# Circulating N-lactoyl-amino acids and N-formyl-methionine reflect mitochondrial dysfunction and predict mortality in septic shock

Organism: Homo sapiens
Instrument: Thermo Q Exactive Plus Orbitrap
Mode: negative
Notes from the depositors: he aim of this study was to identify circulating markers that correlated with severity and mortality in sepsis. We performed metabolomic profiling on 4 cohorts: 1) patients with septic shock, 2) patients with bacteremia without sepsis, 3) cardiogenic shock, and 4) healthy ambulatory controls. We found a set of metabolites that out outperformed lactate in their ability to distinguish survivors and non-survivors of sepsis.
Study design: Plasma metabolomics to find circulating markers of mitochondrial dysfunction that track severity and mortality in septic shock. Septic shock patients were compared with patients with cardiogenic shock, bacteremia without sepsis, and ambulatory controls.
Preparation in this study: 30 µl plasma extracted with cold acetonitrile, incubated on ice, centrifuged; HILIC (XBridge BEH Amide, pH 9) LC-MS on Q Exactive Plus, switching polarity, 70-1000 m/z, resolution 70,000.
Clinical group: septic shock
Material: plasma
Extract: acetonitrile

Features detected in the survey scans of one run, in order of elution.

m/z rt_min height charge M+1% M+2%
210.842 3.27 4.9e5 - - -
266.804 3.27 4.3e5 - - -
313.057 3.27 3.6e5 - - -
154.881 3.27 3.3e5 - - -
245.139 3.27 2.7e5 - - -
410.058 3.27 2.7e5 - - -
212.839 3.27 2.7e5 - - -
293.997 3.27 2.3e5 - - -
216.025 3.27 2.2e5 - - -
207.087 3.27 2.2e5 - - -
326.759 3.27 2.2e5 - - -
159.030 3.27 2.1e5 - - -
567.317 3.27 2.0e5 1 36 -
272.795 3.27 1.9e5 - - -
286.772 3.27 1.9e5 - - -
476.183 3.27 1.8e5 1 46 -
313.120 3.27 1.8e5 - - -
328.757 3.27 1.8e5 - - -
250.093 3.27 1.8e5 - - -
222.077 3.27 1.7e5 - - -
302.066 3.27 1.7e5 - - -
229.039 3.27 1.6e5 - - -
336.160 3.27 1.5e5 - - -
374.082 3.27 1.5e5 - - -
282.778 3.27 1.5e5 - - -
291.075 3.27 1.4e5 - - -
501.226 3.27 1.4e5 - - -
617.218 3.27 1.3e5 - - -
330.092 3.27 1.2e5 - - -
228.000 3.27 1.2e5 - - -
315.136 3.27 1.1e5 - - -
168.858 3.27 1.0e5 - - -
384.719 3.27 9.6e4 - - -
110.036 3.27 9.6e4 - - -
239.040 3.27 9.5e4 - - -
443.257 3.27 9.5e4 - - -
301.052 3.27 9.4e4 - - -
277.144 3.27 9.0e4 - - -
181.134 3.27 8.5e4 - - -
473.157 3.27 8.5e4 - - -
381.228 3.27 8.2e4 - - -
208.062 3.27 8.0e4 - - -
90.010 3.27 7.6e4 - - -
262.060 3.27 6.9e4 - - -
400.692 3.27 6.8e4 - - -
228.813 3.27 6.6e4 - - -
373.102 3.27 6.3e4 - - -
190.051 3.27 5.8e4 - - -
294.993 3.29 1.1e6 - - -
495.296 3.29 9.9e5 1 28 -
263.064 3.29 9.1e5 - - -
465.249 3.29 7.4e5 1 32 -
160.842 3.29 6.9e5 - - -
161.009 3.29 6.8e5 - - -
249.088 3.29 4.5e5 - - -
279.160 3.29 4.4e5 1 15 -
134.061 3.29 4.2e5 - - -
270.798 3.29 4.1e5 - - -
188.093 3.29 4.1e5 - - -
277.083 3.29 3.5e5 1 16 -
110.899 3.29 3.4e5 - - -
265.061 3.29 3.1e5 - - -
419.221 3.29 3.0e5 - - -
72.993 3.29 2.7e5 - - -
204.030 3.29 2.7e5 - - -
526.248 3.29 2.3e5 1 42 -
257.151 3.29 2.3e5 - - -
284.775 3.29 2.3e5 - - -
292.071 3.29 2.2e5 1 33 35
293.176 3.29 2.1e5 - - -
149.025 3.29 2.0e5 - - -
371.105 3.29 1.9e5 - - -
115.004 3.29 1.8e5 - - -
531.273 3.29 1.7e5 - - -
111.009 3.29 1.7e5 - - -
349.034 3.29 1.7e5 - - -
275.036 3.29 1.4e5 - - -
164.836 3.29 1.3e5 - - -
269.176 3.29 1.3e5 - - -
271.041 3.29 1.3e5 - - -
329.153 3.29 1.2e5 - - -
412.056 3.29 1.2e5 - - -
162.023 3.29 1.1e5 - - -
271.155 3.29 1.1e5 - - -
398.104 3.29 1.1e5 - - -
324.763 3.29 1.1e5 - - -
384.079 3.29 1.1e5 - - -
421.218 3.29 1.0e5 - - -
291.112 3.29 9.8e4 - - -
575.181 3.29 9.3e4 - - -
148.035 3.29 9.2e4 - - -
173.057 3.29 9.0e4 - - -
383.135 3.29 8.9e4 - - -
258.992 3.29 8.9e4 - - -
259.022 3.29 8.7e4 - - -
173.968 3.29 7.7e4 - - -
330.754 3.29 7.5e4 - - -
175.051 3.29 7.3e4 - - -
291.084 3.29 7.3e4 - - -
315.164 3.29 6.1e4 - - -
395.208 3.29 5.9e4 - - -
132.954 3.29 5.8e4 - - -
277.033 3.29 5.0e4 - - -
190.054 3.31 1.2e6 1 8 5
71.014 3.31 1.1e6 - - -
197.046 3.31 1.1e6 1 9 -
158.003 3.31 1.0e6 - - -
163.040 3.31 8.3e5 1 9 -
162.839 3.31 6.3e5 - - -
257.176 3.31 4.3e5 1 17 -
200.035 3.31 3.7e5 - - -
315.042 3.31 3.0e5 - - -
145.014 3.31 3.0e5 - - -
158.082 3.31 2.6e5 - - -
134.037 3.31 2.2e5 - - -
158.939 3.31 2.0e5 - - -
147.066 3.31 2.0e5 - - -
198.059 3.31 2.0e5 - - -
283.109 3.31 1.6e5 - - -
347.038 3.31 1.6e5 - - -
225.065 3.31 1.6e5 - - -
172.098 3.31 1.6e5 - - -
311.077 3.31 1.6e5 - - -
167.002 3.31 1.6e5 - - -
91.030 3.31 1.5e5 - - -
240.028 3.31 1.4e5 - - -
149.072 3.31 1.4e5 - - -
175.001 3.31 1.3e5 - - -
202.032 3.31 1.2e5 - - -
176.961 3.31 1.2e5 - - -
182.032 3.31 1.2e5 - - -
248.096 3.31 1.1e5 - - -
260.044 3.31 1.0e5 - - -
361.151 3.31 9.6e4 - - -
184.005 3.31 9.6e4 - - -
186.077 3.31 9.6e4 - - -
175.098 3.31 9.4e4 - - -
215.032 3.31 9.1e4 - - -
184.038 3.31 9.0e4 - - -
210.041 3.31 8.9e4 - - -
199.002 3.31 8.7e4 - - -
342.078 3.31 8.6e4 - - -
257.043 3.31 8.5e4 - - -
385.151 3.31 8.5e4 - - -
203.129 3.31 8.1e4 - - -
488.193 3.31 7.1e4 - - -
195.103 3.31 6.9e4 - - -
279.099 3.31 6.8e4 - - -
142.015 3.31 6.4e4 - - -
250.982 3.31 6.4e4 - - -
238.109 3.31 6.4e4 - - -
242.025 3.31 5.8e4 - - -
164.058 3.33 1.1e6 1 7 -
135.045 3.33 8.7e5 1 7 -
220.971 3.33 3.7e5 - - -
142.999 3.33 2.2e5 - - -
166.836 3.33 1.8e5 - - -
222.968 3.33 1.6e5 - - -
343.995 3.33 1.5e5 - - -
119.050 3.33 1.3e5 - - -
277.090 3.33 9.8e4 - - -
168.832 3.33 8.2e4 - - -
208.935 3.35 6.6e5 - - -
509.275 3.35 6.5e5 1 30 -
214.997 3.35 5.9e5 - - -
162.842 3.35 4.5e5 - - -
210.932 3.35 2.6e5 - - -
287.055 3.35 1.2e5 - - -
278.975 3.35 9.8e4 - - -
165.030 3.35 6.8e4 - - -
220.061 3.35 6.5e4 - - -
325.004 3.35 5.8e4 - - -
289.052 3.35 4.5e4 - - -
330.919 3.37 4.9e5 1 24 44
346.092 3.37 4.1e5 1 15 31
251.079 3.37 2.6e5 - - -
216.993 3.37 2.0e5 - - -
312.908 3.37 2.0e5 - - -
287.087 3.37 1.9e5 2 31 -
254.939 3.37 1.9e5 - - -
234.931 3.37 1.2e5 - - -
251.945 3.37 1.1e5 - - -
329.923 3.37 9.3e4 - - -
314.906 3.37 8.8e4 - - -
209.934 3.37 7.0e4 - - -
113.036 3.37 5.6e4 - - -
140.047 3.37 4.8e4 - - -
112.988 3.37 4.1e4 - - -
310.116 3.39 3.1e5 - - -
367.055 3.39 1.3e5 - - -
92.931 3.39 1.0e5 - - -
201.046 3.39 7.9e4 - - -
172.958 3.39 6.7e4 - - -
198.983 3.39 4.1e4 - - -
199.049 3.41 2.2e5 - - -
253.019 3.41 1.8e5 - - -
276.055 3.41 1.3e5 - - -
385.028 3.41 1.3e5 - - -
282.052 3.41 1.1e5 - - -
162.042 3.41 6.3e4 - - -
